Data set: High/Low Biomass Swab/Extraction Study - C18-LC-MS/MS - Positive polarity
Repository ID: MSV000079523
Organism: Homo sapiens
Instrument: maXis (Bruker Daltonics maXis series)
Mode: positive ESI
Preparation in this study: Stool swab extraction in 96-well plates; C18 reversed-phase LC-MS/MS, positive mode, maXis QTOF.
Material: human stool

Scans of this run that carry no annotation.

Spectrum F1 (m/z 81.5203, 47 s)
m/z (Th);Relative intensity
79.0190;100.0
79.9130;14.2
80.0179;78.8

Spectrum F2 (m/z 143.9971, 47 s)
m/z (Th);Relative intensity
84.9591;98.3
97.1049;42.6
98.1067;59.8
102.9686;53.3
104.0081;40.2
113.0239;36.1
115.0771;50.8
117.9852;36.1
118.0262;33.6
125.0482;40.2
125.9647;39.4
125.9897;63.9
127.0370;40.2
127.0789;81.2
127.1087;50.8
131.0116;70.5
141.9825;44.3
143.9969;100.0

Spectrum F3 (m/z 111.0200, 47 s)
m/z (Th);Relative intensity
87.0043;36.6
88.0225;29.9
88.0608;5.0
90.9442;3.6
91.0589;26.7
92.9038;7.2
96.0069;20.8
97.0278;100.0
97.9295;15.8
99.0150;20.8
100.0336;23.5
109.0331;28.5

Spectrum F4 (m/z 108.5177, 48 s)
m/z (Th);Relative intensity
87.0042;66.3
90.9480;51.3
106.0333;100.0

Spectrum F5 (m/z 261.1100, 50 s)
m/z (Th);Relative intensity
121.1024;14.5
126.9877;13.7
143.1100;16.0
145.0119;13.5
152.0701;13.5
159.0501;14.0
195.0229;16.0
205.0041;13.0
207.0988;15.5
219.0458;16.0
227.1604;13.7
238.9370;17.3
243.1039;14.0
246.1357;13.5
247.0505;17.1
251.0802;14.8
253.1059;13.7
261.1128;100.0

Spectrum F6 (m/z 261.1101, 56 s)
m/z (Th);Relative intensity
124.9860;67.5
125.0950;68.6
127.0797;79.0
139.0555;86.0
143.9986;68.6
154.8087;83.7
162.0058;69.8
175.0338;79.0
193.0180;76.7
196.0517;89.5
198.0276;67.5
206.0873;73.2
215.0434;72.1
218.0436;87.2
222.0487;100.0
225.0421;76.7
234.0756;72.1
238.9617;74.4

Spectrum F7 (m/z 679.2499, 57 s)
m/z (Th);Relative intensity
143.1077;8.7
183.0434;8.7
265.0870;10.8
277.0438;9.6
322.0408;9.2
337.1066;65.4
337.1601;21.4
338.1104;22.9
339.1138;13.4
365.1353;100.0
366.1364;36.2
366.2061;9.6
368.6604;8.7
378.0482;10.8
470.0649;9.6
498.0750;8.9
542.0079;9.8
590.0797;9.6

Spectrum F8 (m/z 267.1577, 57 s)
m/z (Th);Relative intensity
125.0950;17.5
139.1117;17.5
153.0254;18.2
163.0898;17.5
171.0038;19.9
179.0388;18.2
182.0281;20.6
193.0926;21.0
207.0760;18.6
214.0256;22.3
216.9207;25.4
221.9776;22.3
226.1231;25.4
239.1498;19.6
243.0420;24.1
248.0700;25.1
259.0490;18.2
267.1551;100.0

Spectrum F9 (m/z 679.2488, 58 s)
m/z (Th);Relative intensity
240.9789;14.0
243.0975;11.3
280.0399;13.2
318.0429;13.4
318.0819;12.0
337.1049;100.0
338.1111;28.1
365.1358;75.7
366.1374;35.1
366.1903;13.6
367.0435;13.6
370.0702;13.2
381.1207;11.5
462.1111;13.0
473.0523;11.3
539.6127;12.2
551.3886;12.0
637.9918;11.5

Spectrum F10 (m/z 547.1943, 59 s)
m/z (Th);Relative intensity
187.0270;9.5
199.0640;7.3
201.0043;9.8
227.0178;8.1
228.0945;8.9
337.1033;100.0
337.1667;7.1
338.1064;28.5
338.1646;7.5
339.1107;12.0
346.0524;7.8
355.1393;7.8
365.1302;10.6
372.0426;6.9
421.0737;8.6
449.0833;7.1
510.0866;6.8
544.1668;7.6

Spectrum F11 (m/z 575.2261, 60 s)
m/z (Th);Relative intensity
149.0620;16.0
232.9938;17.2
245.0700;14.7
259.1288;16.0
261.1090;58.5
270.8964;13.0
277.1165;13.0
337.1022;74.2
359.1294;15.2
365.1383;100.0
365.1735;14.5
387.0940;15.7
408.0633;17.7
435.4322;15.2
446.0085;15.7
451.4837;15.5
491.0181;15.0
540.5089;17.0

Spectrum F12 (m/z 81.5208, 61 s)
m/z (Th);Relative intensity
79.0170;100.0
79.2037;14.3

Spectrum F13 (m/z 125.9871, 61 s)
m/z (Th);Relative intensity
80.9902;85.3
83.0337;73.8
91.0637;85.3
99.0008;65.6
102.9686;85.3
103.0211;91.9
105.0204;100.0
107.0884;24.6
108.0865;62.3

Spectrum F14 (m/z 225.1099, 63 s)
m/z (Th);Relative intensity
84.9542;50.0
91.0523;53.5
99.0415;51.8
138.1308;37.7
141.9564;49.1
144.1179;43.8
161.1002;56.2
164.0484;71.0
164.1069;60.5
167.0735;42.1
185.0446;54.4
190.0846;43.0
194.9202;47.4
207.1345;80.7
209.0806;67.5
213.0812;57.0
216.0313;50.0
225.1071;100.0

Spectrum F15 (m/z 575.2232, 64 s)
m/z (Th);Relative intensity
105.0284;17.4
163.0769;16.6
222.0751;18.0
233.0776;30.3
251.0696;15.1
261.1081;42.3
261.1521;18.3
263.0415;15.1
290.0998;16.0
337.1066;100.0
338.1130;29.4
344.8807;15.4
365.1322;94.6
365.2209;22.6
366.1448;20.6
373.0285;15.1
412.0851;16.9
470.1332;15.1

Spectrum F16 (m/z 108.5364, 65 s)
m/z (Th);Relative intensity
79.0568;49.6
81.0330;32.2
87.0005;100.0

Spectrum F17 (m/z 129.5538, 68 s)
m/z (Th);Relative intensity
101.0649;89.4
113.0598;83.3
116.9939;66.7
117.0347;92.4
118.0445;100.0
124.9904;92.4
126.0440;69.7

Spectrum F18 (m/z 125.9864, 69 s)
m/z (Th);Relative intensity
84.9584;100.0
97.0481;18.4
102.0586;19.4
109.0663;66.3
113.0640;56.1
115.9981;43.9
124.0519;46.9

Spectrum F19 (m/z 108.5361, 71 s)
m/z (Th);Relative intensity
81.0689;88.2
84.9615;100.0
87.0042;52.9
96.0060;80.9
97.0265;83.8

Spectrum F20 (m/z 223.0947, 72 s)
m/z (Th);Relative intensity
95.0838;22.5
105.0326;37.7
111.0457;23.5
127.1177;21.9
139.0413;22.2
146.9842;19.2
158.0462;22.9
164.0764;21.9
171.1207;21.9
174.0329;19.2
179.1425;20.5
188.1788;20.5
190.1449;21.2
192.1047;20.2
193.1118;19.9
202.0909;23.2
204.0685;20.9
223.0973;100.0

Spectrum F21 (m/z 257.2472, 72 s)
m/z (Th);Relative intensity
85.0789;83.7
89.0580;59.3
95.0858;60.5
133.0999;68.6
143.1005;60.5
163.0288;65.1
170.0872;58.1
181.0395;60.5
185.0771;63.9
187.0405;79.1
193.0510;58.1
193.0907;59.3
199.1033;80.2
219.2106;61.6
239.1301;72.1
239.1511;100.0
241.0715;60.5
248.0922;74.4

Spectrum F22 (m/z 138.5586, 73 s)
m/z (Th);Relative intensity
92.0587;54.0
95.0870;78.2
96.9611;77.0
97.9590;57.5
97.9905;72.4
98.9869;44.8
102.9685;44.8
112.0410;48.3
116.0003;52.9
116.9657;100.0
117.0304;81.6
120.9580;60.9
120.9839;41.4
121.9712;71.2
128.0137;60.9
134.1732;36.8

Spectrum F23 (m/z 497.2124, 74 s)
m/z (Th);Relative intensity
160.9953;20.5
167.1749;22.3
200.1060;20.2
217.0757;18.4
225.1135;16.6
241.0714;18.7
247.0535;19.6
250.9941;17.5
266.7500;16.3
267.1560;38.6
303.0449;18.7
315.0114;18.1
319.9532;17.5
337.1040;100.0
337.6930;20.5
338.1050;46.0
371.0882;16.9
413.1071;17.5

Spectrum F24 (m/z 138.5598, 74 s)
m/z (Th);Relative intensity
83.0446;15.1
98.9558;43.7
98.9849;39.5
102.0104;54.6
111.0459;47.9
114.9726;48.7
115.0195;45.4
115.9681;31.9
116.9693;32.8
119.9782;29.4
121.0783;31.9
126.0440;100.0
131.9668;4.2

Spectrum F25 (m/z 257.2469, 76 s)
m/z (Th);Relative intensity
105.0325;66.9
119.0111;48.7
133.0831;80.9
141.0908;45.2
149.0596;52.2
159.1379;49.6
163.0755;97.4
163.1087;46.1
164.0782;47.8
169.0810;52.2
180.0885;50.4
181.1225;68.7
197.1165;50.4
205.0867;63.5
235.9714;49.6
239.1215;45.2
241.1096;53.9
257.2449;100.0

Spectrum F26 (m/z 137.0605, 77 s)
m/z (Th);Relative intensity
81.0188;79.6
91.0296;51.6
91.0523;75.3
94.0630;58.1
95.0858;62.4
97.9945;44.1
102.0185;49.5
109.0622;47.3
109.1038;63.4
113.0260;50.5
119.9020;64.5
133.0402;69.9
137.0612;100.0

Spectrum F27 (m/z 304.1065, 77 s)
m/z (Th);Relative intensity
143.1068;48.0
153.0917;50.0
179.0494;49.0
181.0529;48.0
195.1063;100.0
199.0646;56.9
200.9197;52.9
205.0751;67.6
215.0856;49.0
221.0661;65.7
225.1405;53.9
235.0870;54.9
247.0474;52.0
255.0803;68.6
263.0843;90.2
265.0027;49.0
275.0452;51.0
287.1614;53.9

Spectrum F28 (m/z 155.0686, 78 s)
m/z (Th);Relative intensity
92.9689;37.6
95.0489;26.5
105.0352;32.3
109.0642;28.2
109.1010;100.0
119.0023;27.1
126.9988;37.6
127.0772;26.5
131.0388;38.8
133.0332;28.2
137.0603;31.8
140.0464;29.4
143.0742;38.8
145.0262;26.5
152.0430;30.6
153.0284;35.3
153.0621;31.8
155.0706;21.8

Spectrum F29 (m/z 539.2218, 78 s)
m/z (Th);Relative intensity
223.0910;33.8
224.1211;19.4
225.1058;30.0
226.1078;17.1
320.9246;16.5
327.0908;16.8
337.1057;100.0
338.1062;39.1
339.1101;17.1
366.1371;20.3
404.4924;22.6
415.9890;19.1
463.6977;23.2
465.1631;16.5
498.4780;17.1
507.4807;18.5
510.0009;20.0
537.1487;17.9

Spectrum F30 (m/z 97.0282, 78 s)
m/z (Th);Relative intensity
96.9951;100.0
97.0617;43.6
97.1048;55.5

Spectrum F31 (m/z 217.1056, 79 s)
m/z (Th);Relative intensity
85.0257;29.0
97.9747;34.8
99.0442;27.5
105.0353;29.5
105.8880;31.9
141.0907;29.5
143.0671;31.9
176.9264;29.0
183.1031;64.7
184.1180;27.5
192.9542;30.9
194.9421;31.4
204.0599;38.2
207.0538;37.2
207.0786;36.7
208.0153;27.1
215.0241;43.0
217.1070;100.0

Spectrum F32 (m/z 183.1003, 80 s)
m/z (Th);Relative intensity
93.0667;4.0
97.0665;5.5
97.9719;4.7
99.0442;4.5
123.0841;4.3
125.0592;4.9
135.0450;4.5
137.0988;4.9
138.0443;5.2
141.9580;23.0
149.0425;4.5
151.0615;4.4
155.0708;5.0
159.9738;14.1
165.0936;9.3
171.0816;4.3
172.0765;6.1
183.1000;100.0

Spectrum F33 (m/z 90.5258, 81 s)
m/z (Th);Relative intensity
79.0179;89.6
88.0235;100.0

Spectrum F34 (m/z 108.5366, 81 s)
m/z (Th);Relative intensity
87.0042;100.0
88.0234;40.8
96.0108;38.4
106.0333;19.2

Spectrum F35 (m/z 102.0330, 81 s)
m/z (Th);Relative intensity
79.0174;23.0
80.0214;11.2
80.0339;10.1
83.0518;12.4
84.9578;18.1
88.0234;100.0
88.1055;9.5
90.0212;10.1
97.0273;37.8
100.0310;13.3
102.0365;7.4

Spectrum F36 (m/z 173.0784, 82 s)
m/z (Th);Relative intensity
84.9599;42.6
93.0743;41.8
95.0857;35.4
97.9884;49.6
109.0891;62.4
109.1140;42.6
110.0839;40.4
113.0216;36.9
114.0933;39.7
114.9701;37.6
130.0189;45.4
132.0070;77.3
132.0535;48.9
139.0365;46.1
145.0477;51.1
147.0298;46.8
156.0155;53.9
173.0777;100.0

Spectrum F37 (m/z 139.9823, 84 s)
m/z (Th);Relative intensity
79.0551;16.5
81.0796;13.2
97.0658;51.9
98.9541;30.9
100.0361;13.0
109.0423;15.1
111.0447;20.5
116.8691;13.4
116.9652;19.6
118.0466;32.8
119.8780;14.1
123.0786;16.0
125.0348;15.6
125.9658;15.1
127.0511;24.3
128.0519;17.2
130.0575;27.1
139.9848;100.0

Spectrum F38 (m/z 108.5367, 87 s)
m/z (Th);Relative intensity
84.9560;69.2
86.0057;86.1
87.0061;84.6
98.1047;81.5
99.9725;89.2
106.0354;100.0

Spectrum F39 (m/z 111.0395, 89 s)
m/z (Th);Relative intensity
87.0042;58.3
88.0243;78.1
88.0720;13.5
97.0274;100.0

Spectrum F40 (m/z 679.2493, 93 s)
m/z (Th);Relative intensity
200.0667;10.9
223.0421;10.9
243.0945;10.1
264.9897;12.8
337.1050;95.3
338.1013;15.6
365.1352;100.0
365.2052;11.9
366.1374;26.5
367.1424;10.1
378.9656;13.0
401.8698;10.7
425.1303;13.4
459.0942;11.3
512.1001;11.5
517.3325;11.9
557.5635;10.5
601.5320;11.3

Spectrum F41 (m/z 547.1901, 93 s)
m/z (Th);Relative intensity
125.0993;9.9
165.0915;10.0
169.0025;8.5
199.0387;8.9
228.9961;9.3
233.0822;28.4
278.0803;8.8
307.1009;8.8
315.1102;8.6
337.1042;100.0
338.1054;22.9
339.1487;8.8
358.0677;8.5
379.1243;8.9
387.1761;8.6
389.0484;9.3
414.0451;9.9
525.5088;10.8

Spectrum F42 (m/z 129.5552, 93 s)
m/z (Th);Relative intensity
83.0554;50.5
87.0469;53.9
91.0333;53.9
101.0548;14.3
111.0855;47.2
118.0435;73.6
121.0520;53.9
124.0386;49.4
125.0971;58.3
126.0462;67.0
127.0513;100.0

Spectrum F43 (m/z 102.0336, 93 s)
m/z (Th);Relative intensity
79.0184;40.2
80.9508;7.1
80.9901;5.4
84.9578;11.0
88.0231;100.0
91.0257;14.7
91.0902;5.0
97.0285;41.0
99.8671;7.8

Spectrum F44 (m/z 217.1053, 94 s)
m/z (Th);Relative intensity
105.0333;46.6
123.0773;40.3
127.0751;22.9
128.0789;24.2
139.0741;43.2
141.0889;24.2
144.0009;28.4
145.0143;22.5
147.0444;23.3
149.0644;29.7
160.9926;27.1
165.0899;26.7
170.0560;30.5
183.1036;60.2
195.0468;100.0
197.0075;22.9
204.1395;25.9
217.1059;51.3

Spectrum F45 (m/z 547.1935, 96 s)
m/z (Th);Relative intensity
179.0004;7.6
233.0777;24.1
252.0947;8.6
299.0572;7.2
304.0807;7.6
312.0789;7.4
327.1090;6.8
330.0968;7.3
337.1071;100.0
338.1133;20.7
343.1368;8.1
387.0746;7.6
387.2154;6.9
388.0139;6.8
407.0524;7.8
445.1064;7.0
456.9839;7.8
459.0901;8.1

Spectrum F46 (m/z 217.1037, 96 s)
m/z (Th);Relative intensity
97.9925;29.6
105.0345;49.8
107.0842;28.6
125.9837;27.1
143.0910;26.6
160.9841;26.6
176.9327;26.1
177.0570;26.1
180.1071;27.6
181.0877;52.8
181.1064;29.6
183.1011;52.2
197.0176;39.7
201.1151;33.7
204.0500;31.2
207.0559;37.2
209.0691;27.6
217.1015;100.0

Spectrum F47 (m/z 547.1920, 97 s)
m/z (Th);Relative intensity
178.7807;8.0
215.0942;11.4
233.0771;14.2
234.1180;8.9
240.0446;8.9
248.0608;8.8
313.1033;7.9
337.1053;100.0
338.1086;40.1
367.1195;8.3
378.1919;9.9
392.0620;10.7
407.0652;8.6
469.0348;8.5
473.3895;9.9
526.0558;8.3
526.9865;8.2
528.7679;9.5

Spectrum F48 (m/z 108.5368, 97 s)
m/z (Th);Relative intensity
97.0285;56.9
97.5128;44.0
98.5096;100.0
101.3508;44.8

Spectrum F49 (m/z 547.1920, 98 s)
m/z (Th);Relative intensity
115.9596;12.8
163.0821;10.1
218.0082;9.7
233.0750;15.7
243.0170;8.4
270.0135;8.9
275.0747;10.8
289.0341;10.7
337.1031;100.0
338.1087;25.0
339.1097;16.7
348.9654;10.1
361.6506;9.1
365.1305;18.1
383.0403;8.6
388.1743;9.8
433.6790;9.1
470.4266;9.0

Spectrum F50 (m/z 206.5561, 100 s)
m/z (Th);Relative intensity
84.9615;35.2
102.9806;39.4
105.0323;100.0
141.0930;35.2
142.0748;37.6
144.0258;39.4
152.0773;38.8
155.0412;49.1
169.1204;35.8
179.0061;58.2
184.0560;36.4
185.0554;47.3
186.0384;38.2
188.0288;35.2
188.1007;37.0
192.1101;46.7
204.0514;70.3
204.9299;38.8

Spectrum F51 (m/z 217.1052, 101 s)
m/z (Th);Relative intensity
105.0336;44.6
115.0727;19.2
125.0659;21.0
141.0940;28.3
157.0554;24.3
171.0271;21.4
179.0031;27.5
181.1211;21.0
183.1026;25.7
183.1401;23.9
184.1207;19.6
194.8895;26.1
195.0490;63.0
199.1312;22.8
204.0713;29.3
206.9585;21.0
215.0912;21.4
217.1042;100.0

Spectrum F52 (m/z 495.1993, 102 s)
m/z (Th);Relative intensity
98.9750;15.2
105.0366;15.2
160.9891;14.6
182.9894;14.6
218.8633;18.8
225.0299;16.4
252.2682;16.7
263.1222;15.5
266.1560;17.0
285.1749;17.9
295.1503;15.5
307.1182;15.8
320.1238;18.2
337.1053;100.0
338.1082;52.5
339.1156;17.6
350.0953;15.2
358.0751;15.2

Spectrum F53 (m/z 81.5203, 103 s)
m/z (Th);Relative intensity
78.5115;52.1
78.9190;24.4
79.0174;100.0

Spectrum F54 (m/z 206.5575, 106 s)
m/z (Th);Relative intensity
79.0516;39.4
105.0338;100.0
106.0375;70.5
119.0154;36.4
125.9860;41.7
149.1009;44.7
165.0635;37.9
167.0404;58.3
170.0898;75.0
178.9962;43.9
183.0783;48.5
187.1249;40.9
188.0344;43.2
195.0507;75.8
196.0655;41.7
196.9769;37.9
197.0160;43.9
204.0544;47.7

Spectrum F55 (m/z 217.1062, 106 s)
m/z (Th);Relative intensity
105.0339;36.4
123.0795;23.2
125.0994;29.6
127.0415;24.3
132.0331;21.8
137.0906;22.1
160.9904;22.9
163.0872;20.7
164.0764;21.4
169.0129;20.7
179.0027;31.8
183.1004;60.7
195.0487;42.8
204.0572;35.7
207.0562;43.9
213.8656;21.8
215.0228;45.0
217.1059;100.0

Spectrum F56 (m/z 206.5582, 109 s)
m/z (Th);Relative intensity
84.9579;38.7
95.0451;31.6
105.0316;92.2
116.0024;36.8
138.0421;37.4
143.1005;33.5
145.0131;37.4
149.1130;51.6
155.1131;29.7
160.9946;38.1
166.0996;28.4
170.0924;40.6
172.1027;31.0
179.0015;35.5
183.0433;46.5
185.0582;39.4
195.0444;100.0
204.0523;29.0

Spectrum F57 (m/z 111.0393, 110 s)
m/z (Th);Relative intensity
79.0168;100.0
81.9521;52.2
87.0086;42.7
88.0226;51.5
91.0239;39.1
99.0143;50.0
109.0249;34.1

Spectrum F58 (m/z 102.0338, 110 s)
m/z (Th);Relative intensity
79.0172;21.9
84.9595;8.1
88.0243;100.0
88.1205;8.7
88.9587;6.7
97.0283;16.3
99.9666;2.7
100.0342;11.7

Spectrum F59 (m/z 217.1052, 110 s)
m/z (Th);Relative intensity
98.1047;26.7
105.0330;67.6
114.9535;22.3
117.0025;20.2
127.0774;29.6
136.9301;19.8
139.0367;23.5
159.1003;21.9
160.9923;22.7
165.0928;19.8
172.0584;30.4
184.0886;23.9
191.0206;20.6
195.0527;34.4
195.1035;20.2
197.0147;32.8
211.0633;24.3
217.1040;100.0

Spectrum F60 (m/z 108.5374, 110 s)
m/z (Th);Relative intensity
88.0235;100.0
90.9442;68.4
95.9232;30.3
96.9992;54.0
98.8545;35.5

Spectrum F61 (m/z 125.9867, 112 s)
m/z (Th);Relative intensity
80.9418;21.8
81.0546;37.4
84.9611;100.0
85.0668;49.0
88.0421;17.7
91.0580;49.7
95.0140;23.8
101.0309;40.8
107.0801;40.8
109.0693;15.6
111.9948;42.2
112.0158;42.2
116.9831;21.8
124.0453;6.8
125.9860;29.9

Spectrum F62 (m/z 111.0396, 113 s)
m/z (Th);Relative intensity
79.0180;33.3
84.9579;34.9
87.0005;39.5
88.0234;100.0
97.0291;48.8
97.0461;40.3
99.0117;80.6
99.9685;24.8
100.0242;55.8
100.1037;23.3
100.8531;27.9
102.0526;19.4
109.0269;41.9

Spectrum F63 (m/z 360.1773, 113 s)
m/z (Th);Relative intensity
105.0338;38.3
111.0290;16.7
155.0723;15.2
163.0779;100.0
163.1050;17.2
181.0531;23.6
182.0575;14.0
199.0605;50.9
199.0977;16.2
209.0289;14.2
211.0978;13.5
233.0880;17.2
252.1010;14.2
255.0930;18.9
265.0771;16.2
285.1341;14.0
327.9510;18.7
341.0224;15.5

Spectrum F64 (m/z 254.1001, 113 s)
m/z (Th);Relative intensity
105.0306;54.9
107.0878;52.0
153.0959;79.4
157.1203;52.9
163.1024;61.8
167.0670;54.9
168.0347;58.8
172.0972;100.0
185.0068;51.0
195.0659;64.7
195.0990;54.9
196.0766;68.6
230.0625;54.9
233.0940;84.3
234.1090;57.9
235.1505;53.9
238.0312;76.5
239.1464;84.3

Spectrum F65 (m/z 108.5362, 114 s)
m/z (Th);Relative intensity
86.0057;29.3
87.0024;51.1
95.0296;39.8
97.0280;100.0

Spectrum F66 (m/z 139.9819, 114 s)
m/z (Th);Relative intensity
82.0241;22.3
96.0479;19.5
97.0650;47.8
97.9571;17.9
97.9964;19.9
111.0416;22.3
115.9704;23.1
116.0303;27.1
116.9686;22.7
119.0480;29.9
120.9733;17.5
121.9660;21.5
122.0231;20.3
123.0795;18.7
126.0446;23.9
130.0304;28.3
137.0534;28.7
139.9815;100.0

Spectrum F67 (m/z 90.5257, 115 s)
m/z (Th);Relative intensity
79.0146;56.3
79.0622;30.1
87.0005;38.8
88.0223;100.0

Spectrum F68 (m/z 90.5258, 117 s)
m/z (Th);Relative intensity
79.0180;59.8
79.0745;21.4
79.1842;19.7
88.0253;100.0
90.5256;43.6

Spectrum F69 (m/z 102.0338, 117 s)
m/z (Th);Relative intensity
79.0169;87.8
79.0516;4.8
80.0357;19.6
84.9579;6.1
88.0231;100.0
88.0813;2.0
91.0276;10.9
94.1304;19.6
97.0282;37.9
100.0323;20.6
100.0699;3.3

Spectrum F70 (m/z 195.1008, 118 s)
m/z (Th);Relative intensity
81.0707;84.2
89.0558;89.1
94.0648;83.0
96.9600;73.2
109.0331;83.0
130.0190;64.7
151.0371;76.8
166.9847;68.3
172.0061;68.3
173.0481;76.8
177.0199;78.1
177.1125;69.5
183.0298;78.1
183.0756;92.7
183.9833;100.0
184.1127;68.3
188.0207;68.3
195.0989;98.8

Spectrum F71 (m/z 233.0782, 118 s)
m/z (Th);Relative intensity
105.0360;11.6
124.0829;10.0
125.0526;7.6
143.0006;8.9
152.9859;8.9
165.0915;7.7
171.0089;9.7
172.0969;16.6
177.0464;8.6
179.0075;7.7
191.9449;7.7
192.0330;8.5
197.0090;7.7
200.0526;9.0
206.0272;9.3
209.0777;9.0
211.0586;12.6
233.0791;100.0

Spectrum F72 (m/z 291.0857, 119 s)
m/z (Th);Relative intensity
76.8817;28.1
107.0760;42.1
117.0713;38.2
123.0455;66.8
139.0380;100.0
165.0571;30.9
198.0498;34.8
214.0778;32.0
218.9281;29.2
223.0956;40.5
233.0836;32.0
257.1388;39.3
261.0848;40.5
263.1028;28.7
265.0544;39.3
273.0243;28.7
274.0732;29.2
275.2001;29.8

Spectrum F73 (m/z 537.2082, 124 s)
m/z (Th);Relative intensity
95.0063;10.3
121.1002;10.2
204.7821;15.3
223.0948;11.0
225.1099;11.9
226.1067;13.6
238.0466;14.2
243.0915;11.0
282.0598;10.2
301.7796;10.5
337.1042;100.0
337.1746;16.4
338.1142;15.4
359.2539;10.2
365.1429;18.5
414.1343;10.0
424.0163;10.0
484.4409;14.9

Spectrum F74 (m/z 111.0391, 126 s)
m/z (Th);Relative intensity
87.0062;60.0
88.0196;85.4
92.0855;56.0
99.0137;100.0
99.9209;18.7
101.0329;89.4
